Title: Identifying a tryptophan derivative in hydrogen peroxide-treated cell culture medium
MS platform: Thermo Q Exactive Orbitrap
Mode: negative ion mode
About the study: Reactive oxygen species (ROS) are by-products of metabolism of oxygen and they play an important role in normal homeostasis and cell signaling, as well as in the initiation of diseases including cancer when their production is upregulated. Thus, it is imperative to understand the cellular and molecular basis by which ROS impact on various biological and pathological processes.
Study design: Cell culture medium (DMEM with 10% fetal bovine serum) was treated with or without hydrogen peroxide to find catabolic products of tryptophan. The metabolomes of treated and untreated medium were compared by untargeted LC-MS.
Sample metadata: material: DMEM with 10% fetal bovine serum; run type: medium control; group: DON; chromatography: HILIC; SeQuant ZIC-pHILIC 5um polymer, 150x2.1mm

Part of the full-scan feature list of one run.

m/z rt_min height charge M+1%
178.061 0.59 1.1e5 - -
94.004 0.59 8.6e4 - -
166.956 0.59 7.0e4 - -
244.084 0.59 4.9e4 - -
211.081 0.59 4.1e4 - -
109.060 0.59 3.2e4 - -
209.058 0.59 2.9e4 - -
163.081 0.59 2.8e4 - -
271.095 0.59 2.5e4 - -
125.899 0.59 2.4e4 - -
172.087 0.59 2.2e4 - -
177.041 0.61 6.9e4 - -
160.087 0.61 5.8e4 - -
120.057 0.61 5.5e4 - -
109.019 0.61 4.6e4 - -
215.076 0.61 2.9e4 - -
163.098 0.61 2.8e4 - -
165.066 0.61 2.5e4 - -
107.056 0.64 1.4e5 - -
153.077 0.64 4.7e4 - -
122.036 0.64 3.9e4 - -
247.095 0.66 3.5e4 - -
204.052 0.66 3.4e4 - -
162.049 0.66 3.0e4 - -
283.131 0.66 2.6e4 - -
91.045 0.66 2.4e4 - -
233.104 0.66 2.2e4 - -
281.116 0.69 3.0e4 - -
220.936 0.69 2.9e4 - -
191.057 0.71 1.2e5 - -
107.016 0.71 1.1e5 - -
218.068 0.71 6.8e4 - -
68.024 0.71 3.8e4 - -
108.027 0.71 2.9e4 - -
205.092 0.71 2.8e4 - -
82.048 0.71 2.7e4 - -
279.085 0.71 2.4e4 - -
145.015 0.71 2.4e4 - -
284.127 0.73 3.8e4 - -
291.111 0.73 3.4e4 - -
132.031 0.73 2.7e4 - -
166.072 0.73 2.4e4 - -
309.122 0.73 2.1e4 - -
265.096 0.75 2.4e4 - -
94.992 0.77 4.0e4 - -
197.057 0.79 9.8e4 - -
135.075 0.79 4.3e4 - -
107.015 0.82 1.5e5 - -
224.094 0.82 1.3e5 - -
120.043 0.82 6.4e4 - -
234.099 0.82 5.9e4 - -
105.981 0.82 5.4e4 - -
150.049 0.82 4.9e4 - -
222.063 0.82 4.3e4 - -
280.132 0.82 4.2e4 - -
239.068 0.82 4.1e4 - -
166.098 0.82 4.1e4 - -
323.138 0.82 2.7e4 - -
231.088 0.82 2.6e4 - -
155.045 0.82 2.6e4 - -
261.110 0.82 2.4e4 - -
292.132 0.82 2.4e4 - -
308.127 0.82 2.1e4 - -
168.077 0.84 8.3e4 - -
282.111 0.84 7.1e4 - -
163.070 0.84 6.3e4 - -
242.116 0.84 4.3e4 - -
123.057 0.84 4.0e4 - -
185.065 0.84 3.5e4 - -
166.081 0.84 3.5e4 - -
139.974 0.84 3.5e4 - -
267.111 0.84 3.2e4 - -
336.899 0.84 3.1e4 - -
154.941 0.84 3.0e4 - -
77.013 0.84 2.9e4 - -
256.120 0.84 2.8e4 - -
127.075 0.84 2.7e4 - -
353.545 0.84 2.6e4 - -
235.170 0.84 2.5e4 - -
235.953 0.86 3.1e4 - -
250.037 0.86 3.0e4 - -
135.970 0.90 2.6e4 - -
113.023 0.93 2.0e4 - -
107.056 0.95 1.1e5 - -
184.967 0.97 3.9e4 - -
87.019 0.97 3.2e4 - -
107.933 0.97 2.4e4 - -
168.049 0.99 3.4e4 - -
272.019 0.99 2.7e4 - -
91.013 0.99 2.3e4 - -
117.055 1.01 2.1e4 - -
120.019 1.03 1.6e5 - -
143.035 1.03 1.5e5 - -
80.024 1.03 1.4e5 - -
134.054 1.03 1.3e5 - -
150.030 1.03 1.3e5 - -
149.082 1.03 1.2e5 - -
94.029 1.03 1.2e5 - -
149.054 1.03 1.1e5 - -
125.071 1.03 8.6e4 - -
192.088 1.03 8.5e4 - -
126.030 1.03 7.7e4 - -
83.038 1.03 6.2e4 - -
119.048 1.03 5.3e4 - -
205.092 1.03 3.2e4 - -
155.035 1.06 1.7e5 - -
164.065 1.06 1.6e5 - -
134.059 1.06 1.6e5 - -
164.046 1.06 1.4e5 - -
117.045 1.06 1.2e5 - -
137.054 1.06 9.8e4 - -
123.030 1.06 9.7e4 - -
176.093 1.06 9.6e4 - -
231.100 1.06 9.4e4 - -
215.105 1.06 9.3e4 - -
131.043 1.06 8.0e4 - -
178.081 1.06 7.0e4 - -
226.109 1.06 6.9e4 - -
149.071 1.06 6.7e4 - -
202.109 1.06 5.5e4 - -
230.068 1.06 5.4e4 - -
132.030 1.06 5.2e4 - -
129.045 1.06 4.3e4 - -
232.120 1.06 4.2e4 - -
209.058 1.06 3.7e4 - -
145.083 1.06 3.6e4 - -
91.045 1.06 3.5e4 - -
136.014 1.06 3.0e4 - -
141.029 1.06 2.9e4 - -
150.077 1.06 2.8e4 - -
131.062 1.06 2.6e4 - -
308.127 1.06 2.3e4 - -
134.972 1.08 2.7e4 - -
82.048 1.10 3.0e4 - -
285.111 1.10 2.3e4 - -
226.084 1.13 1.1e5 - -
181.072 1.13 8.2e4 - -
153.066 1.13 5.3e4 - -
96.019 1.13 4.9e4 - -
259.095 1.13 4.8e4 - -
201.097 1.13 4.7e4 - -
112.059 1.13 3.7e4 - -
184.967 1.13 3.5e4 - -
905.072 1.13 3.2e4 - -
244.103 1.13 3.1e4 - -
160.948 1.13 2.9e4 - -
91.013 1.13 2.9e4 - -
208.083 1.13 2.8e4 - -
108.027 1.13 2.8e4 - -
628.523 1.13 2.5e4 - -
461.773 1.13 2.5e4 - -
279.345 1.13 2.0e4 - -
255.100 1.15 1.5e5 - -
240.089 1.15 9.8e4 - -
240.100 1.15 9.6e4 - -
270.111 1.15 9.3e4 - -
266.116 1.15 9.0e4 - -
105.058 1.15 8.6e4 - -
264.100 1.15 8.3e4 - -
121.052 1.15 7.3e4 - -
253.084 1.15 6.4e4 - -
253.121 1.15 6.2e4 - -
256.095 1.15 6.1e4 - -
254.116 1.15 5.7e4 - -
279.111 1.15 5.4e4 - -
268.095 1.15 5.1e4 - -
265.121 1.15 4.4e4 - -
296.127 1.15 4.3e4 - -
191.076 1.15 4.3e4 - -
263.105 1.15 3.4e4 - -
227.183 1.15 3.1e4 - -
292.132 1.15 3.0e4 - -
309.122 1.15 2.8e4 - -
293.176 1.15 2.6e4 - -
175.081 1.15 2.4e4 - -
241.084 1.17 1.4e5 - -
215.068 1.17 8.4e4 - -
206.104 1.17 4.1e4 - -
85.003 1.17 3.2e4 - -
323.138 1.17 2.4e4 - -
124.059 1.19 6.6e4 - -
221.104 1.21 4.0e4 - -
139.974 1.21 2.5e4 - -
125.046 1.24 3.4e4 - -
276.932 1.24 3.2e4 - -
74.993 1.24 2.6e4 - -
85.040 1.26 4.4e4 - -
101.023 1.26 3.2e4 - -
256.120 1.26 3.0e4 - -
152.082 1.28 9.1e4 - -
244.120 1.28 4.7e4 - -
145.019 1.28 3.5e4 - -
100.003 1.28 2.6e4 - -
140.046 1.30 1.6e5 - -
94.040 1.30 1.4e5 - -
167.057 1.30 1.3e5 - -
109.051 1.30 1.1e5 - -
174.041 1.30 7.4e4 - -
93.045 1.30 7.4e4 - -
96.044 1.30 6.7e4 - -
